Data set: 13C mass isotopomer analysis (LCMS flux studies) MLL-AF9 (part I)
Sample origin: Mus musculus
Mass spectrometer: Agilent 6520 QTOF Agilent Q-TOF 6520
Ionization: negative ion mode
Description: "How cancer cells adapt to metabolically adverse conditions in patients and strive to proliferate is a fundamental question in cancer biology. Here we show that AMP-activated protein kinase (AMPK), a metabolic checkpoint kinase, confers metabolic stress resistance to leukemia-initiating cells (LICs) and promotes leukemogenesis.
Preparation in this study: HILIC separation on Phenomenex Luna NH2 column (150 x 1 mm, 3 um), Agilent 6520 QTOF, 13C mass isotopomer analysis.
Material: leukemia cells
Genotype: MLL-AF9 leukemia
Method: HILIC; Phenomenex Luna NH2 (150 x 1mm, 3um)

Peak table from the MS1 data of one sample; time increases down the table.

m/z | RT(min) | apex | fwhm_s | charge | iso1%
406.173 | 14.27 | 1.2e3 | 8 | - | -
330.059 | 14.29 | 4.2e3 | 8 | - | -
153.065 | 14.29 | 3.5e3 | 16 | - | -
818.208 | 14.29 | 2.6e3 | 11 | 1 | 36
887.342 | 14.29 | 2.3e3 | 14 | 1 | 53
651.113 | 14.30 | 5.1e3 | 11 | 1 | 29
155.081 | 14.30 | 4.5e3 | 15 | - | -
344.180 | 14.30 | 2.6e3 | 13 | - | -
613.159 | 14.30 | 2.5e3 | 11 | - | -
199.073 | 14.30 | 2.3e3 | 13 | - | -
262.086 | 14.30 | 2.1e3 | 18 | - | -
640.140 | 14.32 | 5.5e3 | 8 | 1 | 26
366.041 | 14.32 | 4.7e3 | 16 | 1 | 26
181.060 | 14.32 | 2.3e3 | 20 | - | -
238.079 | 14.32 | 2.2e3 | 18 | - | -
673.097 | 14.32 | 1.3e3 | 12 | - | -
657.122 | 14.34 | 4.9e3 | 12 | 1 | 26
628.293 | 14.34 | 4.5e3 | 8 | 1 | 37
197.055 | 14.34 | 3.9e3 | 16 | - | -
198.087 | 14.34 | 3.5e3 | 17 | - | -
141.065 | 14.34 | 2.5e3 | 18 | - | -
99.056 | 14.34 | 2.0e3 | 14 | - | -
964.209 | 14.34 | 1.4e3 | 8 | - | -
643.292 | 14.35 | 4.0e3 | 8 | 1 | 37
179.044 | 14.35 | 3.3e3 | 17 | - | -
410.050 | 14.35 | 1.6e3 | 19 | - | -
129.038 | 14.35 | 1.3e3 | 10 | - | -
184.107 | 14.37 | 3.5e3 | 17 | - | -
325.166 | 14.37 | 3.2e3 | 19 | 1 | 31
127.050 | 14.37 | 2.7e3 | 17 | - | -
171.137 | 14.37 | 1.8e3 | 106 | - | -
388.013 | 14.37 | 1.8e3 | 21 | - | -
682.302 | 14.37 | 1.3e3 | 11 | 2 | 76
585.252 | 14.39 | 3.5e3 | 8 | 1 | 36
330.163 | 14.39 | 1.9e3 | 6 | - | -
253.074 | 14.40 | 2.4e3 | 11 | - | -
606.278 | 14.40 | 1.2e3 | 5 | - | -
386.016 | 14.42 | 3.3e3 | 22 | - | -
251.057 | 14.42 | 3.1e3 | 7 | - | -
479.171 | 14.42 | 2.6e3 | 7 | - | -
543.249 | 14.42 | 1.9e3 | 4 | - | -
356.176 | 14.42 | 1.6e3 | 8 | - | -
459.211 | 14.42 | 1.4e3 | 11 | - | -
196.109 | 14.44 | 1.5e3 | 17 | - | -
342.164 | 14.45 | 2.4e3 | 8 | - | -
469.077 | 14.45 | 2.1e3 | 10 | - | -
486.240 | 14.45 | 1.3e3 | 18 | - | -
217.987 | 14.45 | 1.2e3 | 10 | - | -
227.103 | 14.47 | 3.7e3 | 8 | - | -
332.142 | 14.47 | 3.6e3 | 5 | - | -
1085.549 | 14.47 | 3.3e3 | 9 | 2 | 107
240.099 | 14.47 | 2.9e3 | 12 | - | -
346.160 | 14.47 | 2.8e3 | 8 | - | -
316.149 | 14.47 | 2.2e3 | 8 | - | -
760.294 | 14.47 | 2.0e3 | 10 | 1 | 54
458.219 | 14.47 | 1.8e3 | 10 | - | -
766.327 | 14.47 | 1.5e3 | 7 | - | -
271.158 | 14.47 | 1.4e3 | 6 | - | -
356.049 | 14.49 | 5.8e3 | 16 | 1 | 19
359.156 | 14.49 | 3.6e3 | 6 | - | -
302.135 | 14.49 | 3.3e3 | 9 | - | -
544.232 | 14.49 | 3.0e3 | 6 | - | -
502.226 | 14.49 | 1.9e3 | 9 | - | -
130.087 | 14.49 | 1.7e3 | 10 | - | -
501.256 | 14.49 | 1.3e3 | 19 | - | -
373.169 | 14.50 | 2.9e3 | 8 | - | -
392.145 | 14.50 | 2.8e3 | 8 | - | -
239.059 | 14.50 | 2.5e3 | 6 | - | -
636.239 | 14.50 | 2.4e3 | 23 | 1 | 41
406.157 | 14.50 | 1.4e3 | 33 | - | -
357.144 | 14.50 | 1.3e3 | 7 | - | -
288.118 | 14.52 | 4.3e3 | 6 | - | -
320.082 | 14.52 | 2.5e3 | 20 | - | -
401.170 | 14.52 | 2.5e3 | 6 | - | -
285.099 | 14.52 | 1.6e3 | 53 | - | -
403.172 | 14.52 | 1.4e3 | 5 | - | -
213.087 | 14.52 | 1.4e3 | 8 | - | -
460.214 | 14.52 | 1.4e3 | 13 | - | -
320.078 | 14.54 | 3.0e3 | 13 | - | -
330.130 | 14.54 | 2.5e3 | 6 | - | -
243.154 | 14.54 | 2.1e3 | 14 | - | -
197.806 | 14.54 | 2.0e3 | 55 | - | -
271.153 | 14.54 | 1.8e3 | 13 | - | -
201.119 | 14.54 | 1.7e3 | 6 | - | -
304.061 | 14.54 | 1.5e3 | 35 | - | -
487.275 | 14.54 | 1.5e3 | 19 | - | -
278.089 | 14.55 | 2.2e3 | 7 | - | -
303.118 | 14.55 | 1.6e3 | 7 | - | -
372.139 | 14.57 | 2.9e3 | 8 | - | -
465.161 | 14.57 | 2.0e3 | 29 | - | -
286.108 | 14.57 | 1.6e3 | 8 | - | -
271.101 | 14.57 | 1.4e3 | 8 | - | -
358.127 | 14.59 | 4.8e3 | 7 | - | -
286.910 | 14.59 | 2.1e3 | 22 | - | -
301.152 | 14.59 | 1.6e3 | 7 | - | -
444.134 | 14.59 | 1.4e3 | 23 | - | -
277.094 | 14.59 | 1.4e3 | 6 | - | -
224.022 | 14.60 | 4.5e3 | 6 | - | -
346.127 | 14.60 | 4.2e3 | 5 | - | -
376.135 | 14.60 | 3.7e3 | 18 | 1 | 27
289.099 | 14.60 | 3.1e3 | 7 | - | -
124.007 | 14.60 | 2.3e3 | 7 | - | -
225.043 | 14.60 | 2.2e3 | 12 | - | -
185.057 | 14.62 | 4.0e3 | 10 | - | -
215.125 | 14.62 | 3.9e3 | 9 | - | -
336.898 | 14.62 | 2.3e3 | 47 | - | -
157.085 | 14.62 | 2.0e3 | 7 | - | -
129.095 | 14.62 | 1.8e3 | 12 | - | -
199.073 | 14.62 | 1.6e3 | 11 | - | -
216.090 | 14.62 | 1.5e3 | 5 | - | -
263.003 | 14.62 | 1.2e3 | 12 | - | -
315.042 | 14.64 | 4.1e3 | 10 | - | -
399.047 | 14.64 | 3.9e3 | 8 | 1 | 20
201.110 | 14.64 | 2.9e3 | 9 | - | -
679.151 | 14.64 | 2.7e3 | 7 | 1 | 33
159.076 | 14.64 | 2.4e3 | 5 | - | -
204.067 | 14.64 | 1.8e3 | 5 | - | -
276.931 | 14.64 | 1.6e3 | 19 | - | -
347.114 | 14.64 | 1.6e3 | 11 | - | -
788.330 | 14.64 | 1.5e3 | 7 | 2 | 54
503.268 | 14.64 | 1.2e3 | 8 | - | -
282.066 | 14.65 | 2.2e3 | 8 | - | -
244.070 | 14.65 | 2.1e3 | 10 | - | -
683.253 | 14.65 | 1.7e3 | 7 | - | -
407.151 | 14.65 | 1.6e3 | 11 | - | -
450.170 | 14.65 | 1.3e3 | 7 | - | -
145.096 | 14.67 | 4.0e3 | 37 | - | -
114.054 | 14.67 | 1.7e3 | 7 | - | -
145.060 | 14.69 | 4.0e3 | 5 | - | -
170.046 | 14.69 | 3.1e3 | 10 | - | -
359.121 | 14.69 | 2.2e3 | 7 | - | -
170.043 | 14.70 | 3.7e3 | 10 | - | -
190.060 | 14.70 | 2.9e3 | 7 | - | -
200.058 | 14.70 | 2.4e3 | 7 | - | -
947.363 | 14.70 | 2.1e3 | 11 | 1 | 61
114.019 | 14.72 | 5.4e3 | 7 | - | -
88.040 | 14.74 | 5.5e3 | 6 | - | -
156.030 | 14.74 | 4.7e3 | 7 | - | -
246.072 | 14.74 | 2.9e3 | 7 | - | -
132.032 | 14.74 | 2.1e3 | 10 | - | -
423.152 | 14.74 | 2.0e3 | 8 | - | -
125.096 | 14.74 | 1.9e3 | 8 | - | -
635.245 | 14.74 | 1.9e3 | 13 | - | -
422.155 | 14.75 | 4.9e3 | 7 | - | -
129.090 | 14.75 | 1.7e3 | 16 | - | -
273.087 | 14.75 | 1.4e3 | 6 | - | -
160.058 | 14.75 | 1.4e3 | 7 | - | -
126.054 | 14.75 | 1.2e3 | 8 | - | -
250.004 | 14.77 | 3.2e3 | 4 | - | -
101.024 | 14.77 | 1.6e3 | 5 | - | -
177.039 | 14.77 | 1.5e3 | 8 | - | -
207.068 | 14.79 | 3.1e3 | 120 | - | -
168.983 | 14.79 | 2.8e3 | 6 | - | -
149.034 | 14.79 | 2.7e3 | 6 | - | -
68.051 | 14.79 | 1.9e3 | 6 | - | -
85.029 | 14.79 | 1.8e3 | 6 | - | -
188.984 | 14.79 | 1.8e3 | 6 | - | -
190.018 | 14.79 | 1.7e3 | 5 | - | -
302.057 | 14.80 | 1.5e3 | 5 | - | -
173.022 | 14.80 | 1.3e3 | 5 | - | -
288.042 | 14.84 | 5.4e3 | 4 | - | -
323.008 | 14.84 | 4.3e3 | 6 | - | -
290.041 | 14.84 | 3.2e3 | 7 | - | -
197.152 | 14.85 | 1.6e3 | 10 | - | -
73.029 | 14.87 | 5.0e3 | 10 | - | -
119.033 | 14.87 | 3.9e3 | 40 | - | -
99.009 | 14.87 | 1.3e3 | 6 | - | -
462.078 | 14.89 | 1.5e3 | 13 | - | -
136.023 | 14.89 | 1.3e3 | 16 | - | -
227.127 | 14.90 | 1.8e3 | 8 | - | -
190.971 | 14.94 | 3.6e3 | 10 | - | -
192.974 | 14.94 | 2.2e3 | 15 | - | -
89.024 | 14.94 | 1.4e3 | 11 | - | -
87.009 | 14.94 | 1.2e3 | 15 | - | -
154.993 | 14.95 | 1.5e3 | 11 | - | -
290.983 | 14.97 | 2.2e3 | 9 | - | -
158.012 | 14.97 | 1.7e3 | 11 | - | -
671.097 | 14.99 | 3.1e3 | 9 | 1 | 25
635.122 | 14.99 | 1.9e3 | 12 | 1 | 25
171.135 | 14.99 | 1.3e3 | 11 | - | -
134.891 | 15.00 | 1.9e3 | 13 | - | -
72.993 | 15.00 | 1.2e3 | 15 | - | -
325.074 | 15.02 | 2.2e3 | 6 | - | -
329.061 | 15.02 | 1.2e3 | 14 | - | -
285.022 | 15.04 | 2.1e3 | 6 | - | -
547.162 | 15.04 | 2.0e3 | 8 | - | -
353.072 | 15.04 | 1.8e3 | 14 | - | -
186.975 | 15.05 | 2.6e3 | 12 | - | -
367.084 | 15.05 | 1.5e3 | 8 | - | -
323.059 | 15.05 | 1.3e3 | 4 | - | -
290.085 | 15.07 | 2.0e3 | 8 | - | -
151.000 | 15.07 | 1.8e3 | 9 | - | -
198.955 | 15.07 | 1.6e3 | 8 | - | -
519.108 | 15.07 | 1.4e3 | 15 | - | -
542.069 | 15.07 | 1.4e3 | 11 | - | -
281.027 | 15.09 | 3.4e3 | 8 | - | -
317.058 | 15.09 | 3.1e3 | 9 | - | -
132.030 | 15.09 | 3.0e3 | 7 | - | -
186.978 | 15.09 | 2.9e3 | 9 | - | -
223.027 | 15.10 | 4.9e3 | 10 | - | -
